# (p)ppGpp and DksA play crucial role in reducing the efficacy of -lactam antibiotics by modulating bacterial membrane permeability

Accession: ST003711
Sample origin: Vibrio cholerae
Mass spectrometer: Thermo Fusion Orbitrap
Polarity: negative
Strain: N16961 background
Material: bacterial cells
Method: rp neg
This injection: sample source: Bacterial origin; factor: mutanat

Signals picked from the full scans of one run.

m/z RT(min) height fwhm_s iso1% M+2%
390.8375 0.35 4.5e3 9 - -
300.9192 0.35 4.3e3 21 - -
249.9423 0.35 4.0e3 16 - -
186.9058 0.35 3.9e3 12 - -
443.8311 0.38 8.2e3 19 - -
150.9162 0.38 6.7e3 18 - -
523.7744 0.38 5.0e3 12 - -
289.8904 0.38 4.6e3 19 - -
108.9354 0.38 4.1e3 9 - -
328.8310 0.38 3.6e3 12 - -
126.8901 0.38 3.4e3 11 - -
460.8213 0.38 2.7e3 11 - -
115.9205 0.41 3.2e4 9 - -
161.8849 0.41 8.9e3 16 - -
311.8520 0.41 8.9e3 16 - -
90.9954 0.41 8.8e3 11 - -
208.9316 0.41 6.8e3 12 - -
138.8600 0.41 6.6e3 25 - -
204.9320 0.41 5.9e3 14 - -
340.8597 0.41 5.3e3 14 - -
90.7736 0.41 5.0e3 21 - -
193.9267 0.41 5.0e3 19 - -
159.8938 0.41 4.5e3 23 - -
130.9924 0.41 4.5e3 18 - -
234.7617 0.41 4.5e3 11 - -
163.8820 0.41 4.4e3 18 - -
193.9322 0.41 4.3e3 16 - -
453.8213 0.41 3.7e3 16 - -
465.8243 0.41 3.6e3 11 - -
258.9522 0.41 2.7e3 12 - -
88.9330 0.41 2.7e3 9 - -
260.9164 0.44 2.7e4 23 - -
309.8565 0.44 2.4e4 14 - -
348.8593 0.44 2.1e4 16 - -
221.9469 0.44 1.9e4 12 - -
182.9193 0.44 1.8e4 12 - -
135.9018 0.44 1.7e4 9 - -
335.8911 0.44 1.7e4 12 - -
320.8646 0.44 1.4e4 18 - -
307.8907 0.44 1.3e4 9 - -
216.8804 0.44 1.2e4 11 - -
211.9145 0.44 1.2e4 18 - -
255.8222 0.44 1.1e4 11 - -
416.8469 0.44 1.1e4 19 - -
262.9119 0.44 1.0e4 25 - -
274.8589 0.44 8.0e3 7 - -
375.8781 0.44 7.8e3 14 - -
182.9000 0.44 6.7e3 27 - -
295.9054 0.44 6.5e3 9 - -
121.9439 0.44 6.3e3 27 - -
304.8695 0.44 5.5e3 14 - -
156.8947 0.44 4.2e3 18 - -
337.9165 0.44 3.4e3 14 - -
180.9820 0.44 3.2e3 12 - -
294.8307 0.44 3.2e3 11 - -
114.9339 0.46 3.3e4 14 - -
257.9138 0.46 3.3e4 14 - -
233.9308 0.46 3.2e4 19 - -
118.9268 0.46 1.9e4 16 - -
99.9256 0.46 1.7e4 14 - -
205.9359 0.46 1.6e4 16 - -
353.8962 0.46 1.6e4 11 - -
221.8426 0.46 1.3e4 11 - -
257.8193 0.46 1.3e4 11 - -
257.8567 0.46 1.2e4 12 - -
377.8440 0.46 1.1e4 12 - -
236.9266 0.46 1.1e4 14 - -
101.9407 0.46 9.7e3 11 - -
256.8934 0.46 8.8e3 12 - -
162.8933 0.46 7.9e3 9 - -
292.9091 0.46 7.8e3 12 - -
201.9061 0.46 7.6e3 14 - -
232.8587 0.46 7.1e3 7 - -
130.9440 0.46 6.4e3 12 - -
237.9077 0.46 6.0e3 11 - -
246.8644 0.46 5.9e3 12 - -
289.8856 0.46 5.6e3 7 - -
218.8538 0.46 5.5e3 11 - -
241.8827 0.46 5.0e3 11 - -
160.8926 0.46 4.3e3 21 - -
326.8467 0.46 4.3e3 14 - -
307.8960 0.46 3.6e3 9 - -
129.9362 0.49 3.2e4 7 - -
100.9335 0.49 3.1e4 9 - -
227.8944 0.49 3.1e4 11 - -
144.9233 0.49 2.8e4 11 - -
163.9412 0.49 2.0e4 14 - -
219.8455 0.49 1.9e4 11 - -
261.8512 0.49 1.4e4 9 - -
143.9354 0.49 1.3e4 12 - -
323.9004 0.49 1.2e4 11 - -
267.8481 0.49 1.1e4 11 - -
277.8769 0.49 1.1e4 5 - -
116.9207 0.49 9.5e3 7 - -
325.8625 0.49 6.9e3 12 - -
134.8945 0.49 6.5e3 9 - -
90.9333 0.49 5.7e3 21 - -
114.9887 0.52 2.7e4 5 - -
343.8937 0.52 2.3e4 5 - -
178.9489 0.52 2.3e4 5 - -
246.8866 0.52 2.2e4 5 - -
132.9233 0.52 1.5e4 7 - -
277.9046 0.52 1.5e4 7 - -
396.8911 0.55 3.4e4 9 - -
184.9159 0.55 3.2e4 5 - -
367.9066 0.55 2.1e4 7 - -
157.0117 0.55 1.2e4 7 - -
274.8398 0.67 2.3e4 9 - -
158.8466 0.70 2.5e4 9 - -
259.8084 0.73 3.2e4 5 - -
194.9467 0.73 3.1e4 5 - -
257.8114 0.73 2.8e4 5 - -
300.0493 0.73 2.8e4 5 - -
206.9677 0.73 2.4e4 7 - -
136.9175 0.73 2.4e4 11 - -
166.8349 0.73 1.8e4 12 - -
273.8740 0.76 3.0e4 7 - -
587.0303 0.76 3.0e4 9 - -
385.0657 0.76 2.1e4 7 - -
221.8345 0.76 1.8e4 7 - -
142.9750 0.76 1.8e4 41 - -
154.8985 0.76 1.7e4 7 - -
168.9907 0.76 1.5e4 9 - -
164.8380 0.76 1.4e4 9 - -
211.8742 0.76 1.3e4 14 - -
166.8366 0.76 1.1e4 14 - -
275.8711 0.76 1.1e4 11 - -
159.8451 0.76 6.2e3 11 - -
451.0180 0.79 1.5e4 9 - -
288.0840 0.79 9.9e3 11 - -
199.0378 0.79 9.9e3 12 - -
231.0988 0.82 2.5e4 5 - -
142.0509 0.82 2.4e4 7 - -
549.1677 0.82 2.1e4 5 - -
334.1258 0.82 1.7e4 12 - -
274.1048 0.82 1.7e4 7 - -
610.9764 0.82 1.6e4 14 - -
112.9990 0.82 1.4e4 18 - -
587.0915 0.82 1.0e4 11 - -
386.0168 0.82 1.0e4 9 - -
304.0611 0.82 9.9e3 9 - -
199.8735 0.82 9.8e3 9 - -
442.0173 0.82 9.1e3 27 - -
556.0491 0.82 6.9e3 16 - -
588.0754 0.85 2.6e4 12 - -
380.9875 0.85 2.4e4 14 - -
513.0606 0.85 2.0e4 7 - -
590.0799 0.85 1.4e4 9 - -
665.2153 0.85 1.4e4 12 - -
540.0543 0.85 1.3e4 11 - -
431.9945 0.85 1.3e4 7 - -
130.9441 0.85 1.2e4 27 - -
516.9075 0.85 9.4e3 9 - -
590.0549 0.85 8.7e3 11 - -
658.9864 0.85 8.4e3 9 - -
646.9531 0.85 8.2e3 11 - -
277.7702 0.85 7.3e3 12 - -
491.8833 0.85 5.8e3 14 - -
224.8270 0.88 3.4e4 23 - -
402.9951 0.88 2.9e4 21 - -
222.8299 0.88 2.8e4 27 - -
257.8792 0.88 2.7e4 7 - -
604.0704 0.88 2.2e4 12 - -
514.9107 0.88 2.0e4 11 - -
174.8871 0.88 1.9e4 21 - -
119.0348 0.88 1.8e4 12 - -
172.8678 0.88 1.5e4 21 - -
230.8431 0.88 1.4e4 12 - -
689.1246 0.88 1.4e4 9 - -
448.0044 0.88 1.4e4 14 - -
259.8764 0.88 1.4e4 9 - -
638.0055 0.88 1.3e4 11 - -
91.0139 0.88 1.0e4 19 - -
172.8712 0.88 9.3e3 16 - -
382.9845 0.88 6.9e3 11 - -
494.0096 0.88 6.4e3 23 - -
177.8447 0.91 3.2e4 18 - -
228.8461 0.91 2.0e4 14 - -
121.9439 0.91 1.9e4 35 - -
189.8707 0.91 1.9e4 21 - -
168.9489 0.91 1.7e4 16 - -
196.9439 0.91 1.6e4 18 - -
256.8220 0.91 1.3e4 48 - -
223.8997 0.91 1.1e4 19 - -
216.8220 0.91 1.1e4 9 - -
226.8241 0.91 9.9e3 28 - -
128.8813 0.91 9.3e3 14 - -
314.7357 0.91 8.9e3 14 - -
213.8725 0.91 8.1e3 14 - -
280.8257 0.91 6.4e3 19 - -
128.8779 0.91 6.2e3 16 - -
204.0855 0.91 6.2e3 14 - -
124.8911 0.91 6.0e3 23 - -
496.9445 0.91 5.9e3 21 - -
170.9460 0.91 5.0e3 19 - -
176.8842 0.91 4.6e3 12 - -
180.8996 0.94 3.0e4 34 - -
187.8736 0.94 2.9e4 23 - -
283.9028 0.94 2.8e4 25 - -
179.8419 0.94 2.7e4 18 - -
